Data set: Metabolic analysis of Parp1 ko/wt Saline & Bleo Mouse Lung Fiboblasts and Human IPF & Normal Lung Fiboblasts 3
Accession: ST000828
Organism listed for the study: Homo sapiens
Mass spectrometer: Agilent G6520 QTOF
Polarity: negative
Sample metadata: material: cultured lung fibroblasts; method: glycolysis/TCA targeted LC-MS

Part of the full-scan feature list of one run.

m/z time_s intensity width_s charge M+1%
285.100 1070 9.6e2 29 - -
152.938 1070 7.0e2 38 - -
235.181 1070 6.3e2 6 - -
112.936 1071 1.3e3 13 - -
78.959 1076 1.1e3 18 - -
168.990 1076 1.1e3 28 - -
314.895 1076 1.0e3 12 - -
558.061 1076 9.0e2 65 - -
254.915 1076 7.5e2 6 - -
305.040 1077 1.0e3 12 - -
324.951 1077 1.0e3 9 - -
236.903 1077 9.0e2 11 - -
136.928 1077 8.8e2 7 - -
291.027 1077 7.9e2 19 - -
328.114 1077 7.6e2 14 - -
291.081 1077 7.4e2 10 - -
170.902 1078 1.5e3 21 - -
176.981 1078 1.1e3 37 - -
175.947 1078 8.3e2 14 - -
194.905 1078 8.2e2 14 - -
165.024 1078 6.0e2 9 - -
178.972 1078 6.0e2 14 - -
352.860 1079 1.0e3 11 - -
581.957 1079 8.0e2 18 - -
304.064 1079 6.6e2 6 - -
272.870 1080 6.7e2 14 - -
172.899 1080 6.6e2 22 - -
156.932 1081 1.0e3 9 - -
176.041 1081 6.9e2 10 - -
171.100 1081 5.8e2 19 - -
272.873 1082 9.3e2 18 - -
214.932 1082 6.1e2 9 - -
311.167 1082 5.9e2 8 - -
208.068 1082 5.8e2 20 - -
299.003 1083 8.4e2 25 - -
856.982 1083 7.1e2 34 - -
272.087 1083 6.8e2 11 - -
265.041 1083 6.1e2 13 - -
308.075 1084 6.8e2 24 - -
156.935 1085 6.9e2 10 - -
604.067 1086 1.3e3 11 - -
143.107 1087 9.0e2 49 - -
178.839 1087 8.2e2 13 - -
253.216 1087 6.6e2 18 - -
258.922 1087 6.5e2 15 - -
1010.021 1088 7.3e2 74 - -
241.216 1089 1.2e3 62 - -
171.138 1089 8.8e2 6 - -
129.091 1089 7.2e2 48 - -
288.908 1090 1.1e3 25 - -
233.923 1090 7.3e2 53 - -
130.087 1091 1.1e3 54 - -
882.019 1091 7.1e2 19 - -
1080.004 1091 6.4e2 10 - -
248.041 1092 8.2e2 21 - -
344.028 1092 7.7e2 14 - -
284.269 1093 7.4e2 19 - -
339.029 1093 6.0e2 6 - -
345.088 1094 6.5e2 17 - -
255.818 1095 7.3e2 7 - -
1080.008 1096 8.4e2 342 - -
193.053 1096 8.0e2 53 - -
991.678 1097 8.7e2 19 - -
991.884 1097 7.4e2 12 - -
235.178 1097 7.1e2 19 - -
307.082 1098 7.2e2 10 - -
487.287 1099 1.0e3 49 - -
991.288 1100 8.3e2 16 - -
230.912 1100 5.7e2 23 - -
136.933 1101 1.2e3 35 - -
272.881 1101 8.0e2 21 - -
305.569 1101 7.4e2 6 - -
192.907 1101 7.3e2 7 - -
153.868 1101 6.5e2 6 - -
171.102 1101 6.2e2 19 - -
176.046 1102 9.3e2 40 - -
279.232 1102 5.9e2 32 - -
261.058 1103 1.3e3 38 - -
967.994 1103 1.2e3 10 - -
939.994 1103 1.1e3 9 - -
728.997 1103 8.8e2 26 - -
272.878 1103 8.7e2 10 - -
1177.238 1103 8.0e2 6 - -
325.014 1103 6.4e2 7 - -
1008.003 1103 6.3e2 5 - -
882.030 1103 5.7e2 6 - -
650.100 1104 9.5e2 15 - -
307.078 1104 7.2e2 12 - -
171.135 1104 6.7e2 12 - -
195.903 1105 8.3e2 14 - -
176.894 1105 6.9e2 15 - -
671.078 1106 9.4e2 19 - -
687.056 1106 8.9e2 18 - -
651.096 1108 1.0e3 15 - -
115.075 1108 7.8e2 15 - -
192.957 1109 9.5e2 67 - -
250.977 1109 6.2e2 15 - -
959.980 1110 1.6e3 11 - -
180.839 1110 1.0e3 26 - -
234.919 1110 7.0e2 7 - -
709.938 1110 6.1e2 39 - -
176.842 1111 8.4e2 12 - -
116.969 1112 1.3e3 80 - -
227.201 1112 7.1e2 43 - -
281.249 1114 9.5e2 58 - -
258.919 1115 8.9e2 9 - -
978.978 1115 6.8e2 89 - -
285.099 1116 9.6e2 46 - -
152.938 1117 8.8e2 53 - -
346.121 1117 8.3e2 14 - -
470.255 1117 5.9e2 19 - -
192.954 1118 9.8e2 11 - -
234.922 1119 7.0e2 21 - -
513.295 1119 5.8e2 18 - -
983.998 1120 1.2e3 17 - -
275.088 1120 9.5e2 16 - -
325.017 1121 8.6e2 38 - -
495.112 1122 1.1e3 15 - -
479.138 1122 6.0e2 14 - -
192.957 1124 1.1e3 12 - -
176.983 1124 9.9e2 25 - -
259.021 1125 1.1e3 31 - -
176.046 1125 7.1e2 10 - -
235.181 1125 6.7e2 12 - -
174.985 1125 6.4e2 8 - -
146.047 1125 6.2e2 8 - -
270.934 1125 6.1e2 8 - -
317.099 1126 6.8e2 16 - -
168.835 1127 1.0e3 63 - -
171.137 1127 8.1e2 27 - -
94.980 1127 6.7e2 28 - -
299.013 1127 6.3e2 6 - -
143.106 1128 8.0e2 15 - -
581.957 1128 7.5e2 16 - -
209.932 1128 7.2e2 35 - -
194.939 1128 6.0e2 13 - -
223.021 1129 7.1e2 61 - -
176.840 1130 9.6e2 43 - -
234.921 1130 6.5e2 20 - -
192.954 1131 1.2e3 10 - -
288.908 1131 1.1e3 39 - -
344.065 1131 7.6e2 6 - -
116.966 1133 1.2e3 10 - -
168.913 1133 8.2e2 28 - -
274.051 1133 6.8e2 21 - -
384.992 1134 6.8e2 12 - -
470.254 1134 6.7e2 20 - -
248.883 1134 6.1e2 13 - -
253.216 1134 6.1e2 15 - -
233.921 1135 7.3e2 7 - -
299.007 1136 7.0e2 16 - -
194.904 1137 1.1e3 17 - -
193.054 1137 9.1e2 6 - -
250.976 1137 6.4e2 20 - -
284.266 1138 1.1e3 91 - -
344.070 1138 1.0e3 8 - -
229.014 1138 9.6e2 8 - -
230.914 1138 6.1e2 48 - -
171.138 1139 7.4e2 15 - -
174.828 1140 7.4e2 28 - -
233.924 1140 6.9e2 14 - -
1010.016 1140 6.8e2 26 - -
92.927 1140 6.8e2 72 - -
269.245 1140 5.8e2 41 - -
172.831 1141 1.4e3 56 - -
386.901 1141 1.1e3 5 - -
170.832 1142 1.5e3 66 - -
116.970 1142 1.1e3 52 - -
178.840 1143 1.4e3 51 - -
270.932 1144 8.1e2 14 - -
180.838 1144 6.4e2 21 - -
551.036 1145 6.9e2 11 - -
388.903 1145 6.8e2 15 - -
386.904 1146 1.1e3 13 - -
227.201 1146 6.9e2 45 - -
290.966 1148 6.7e2 17 - -
234.920 1148 6.2e2 9 - -
253.219 1148 5.9e2 10 - -
285.100 1149 8.7e2 33 - -
176.044 1149 6.5e2 24 - -
177.040 1150 7.3e2 18 - -
132.938 1151 1.4e3 10 - -
882.022 1151 6.3e2 76 - -
256.235 1152 1.4e3 159 - -
143.106 1153 1.0e3 31 - -
984.011 1153 9.4e2 5 - -
249.030 1154 8.6e2 9 - -
425.090 1154 7.2e2 24 - -
87.008 1156 1.3e3 15 - -
152.043 1156 6.7e2 14 - -
248.887 1156 5.9e2 10 - -
196.035 1157 1.4e3 17 - -
293.995 1157 1.3e3 23 - -
171.136 1157 8.4e2 19 - -
176.042 1157 7.8e2 13 - -
205.035 1157 7.2e2 22 - -
300.018 1157 6.8e2 10 - -
487.289 1157 6.6e2 7 - -
235.177 1157 6.4e2 30 - -
417.091 1157 5.8e2 23 - -
